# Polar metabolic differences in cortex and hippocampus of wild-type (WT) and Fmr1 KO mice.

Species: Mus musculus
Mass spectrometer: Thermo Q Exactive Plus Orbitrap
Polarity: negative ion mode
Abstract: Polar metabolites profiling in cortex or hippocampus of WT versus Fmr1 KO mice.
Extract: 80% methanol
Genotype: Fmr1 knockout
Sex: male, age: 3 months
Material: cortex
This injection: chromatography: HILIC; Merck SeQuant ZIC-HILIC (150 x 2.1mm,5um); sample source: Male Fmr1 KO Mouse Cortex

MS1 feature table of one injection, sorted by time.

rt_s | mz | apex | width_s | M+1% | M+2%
781 | 341.192 | 3.3e4 | 18 | - | -
783 | 83.012 | 3.2e4 | 35 | - | -
784 | 124.006 | 2.9e5 | 19 | - | -
784 | 180.957 | 3.6e4 | 26 | - | -
786 | 143.107 | 2.6e5 | 7 | - | -
786 | 233.924 | 3.9e4 | 129 | - | -
788 | 107.035 | 2.3e5 | 10 | - | -
788 | 131.034 | 8.6e4 | 7 | - | -
788 | 119.024 | 3.8e4 | 7 | - | -
788 | 155.107 | 3.4e4 | 52 | - | -
788 | 198.078 | 3.2e4 | 7 | - | -
788 | 172.062 | 3.1e4 | 7 | - | -
788 | 116.958 | 3.0e4 | 13 | - | -
789 | 337.027 | 3.2e4 | 29 | - | -
790 | 88.039 | 3.4e5 | 16 | - | -
790 | 271.081 | 5.3e4 | 20 | - | -
790 | 229.062 | 5.0e4 | 26 | - | -
790 | 173.111 | 3.3e4 | 7 | - | -
790 | 133.040 | 2.9e4 | 7 | - | -
791 | 195.086 | 3.3e5 | 28 | - | -
791 | 156.077 | 1.3e5 | 23 | - | -
791 | 154.061 | 8.6e4 | 77 | - | -
791 | 211.060 | 4.7e4 | 25 | - | -
791 | 347.216 | 4.5e4 | 13 | 22 | -
791 | 93.016 | 3.3e4 | 109 | - | -
791 | 127.050 | 3.1e4 | 84 | - | -
793 | 369.198 | 2.5e5 | 17 | 15 | 1
793 | 178.059 | 2.3e5 | 26 | - | -
794 | 253.077 | 3.9e4 | 23 | - | -
795 | 391.180 | 5.2e4 | 19 | - | -
796 | 175.024 | 2.0e5 | 178 | 11 | -
796 | 293.063 | 1.7e5 | 26 | - | -
796 | 174.101 | 7.3e4 | 23 | - | -
796 | 315.045 | 6.0e4 | 29 | 13 | -
796 | 489.158 | 3.3e4 | 17 | - | -
797 | 83.024 | 1.6e5 | 20 | - | -
797 | 92.024 | 8.6e4 | 17 | - | -
797 | 186.078 | 5.1e4 | 29 | - | -
797 | 125.034 | 4.7e4 | 10 | - | -
797 | 201.077 | 3.3e4 | 30 | - | -
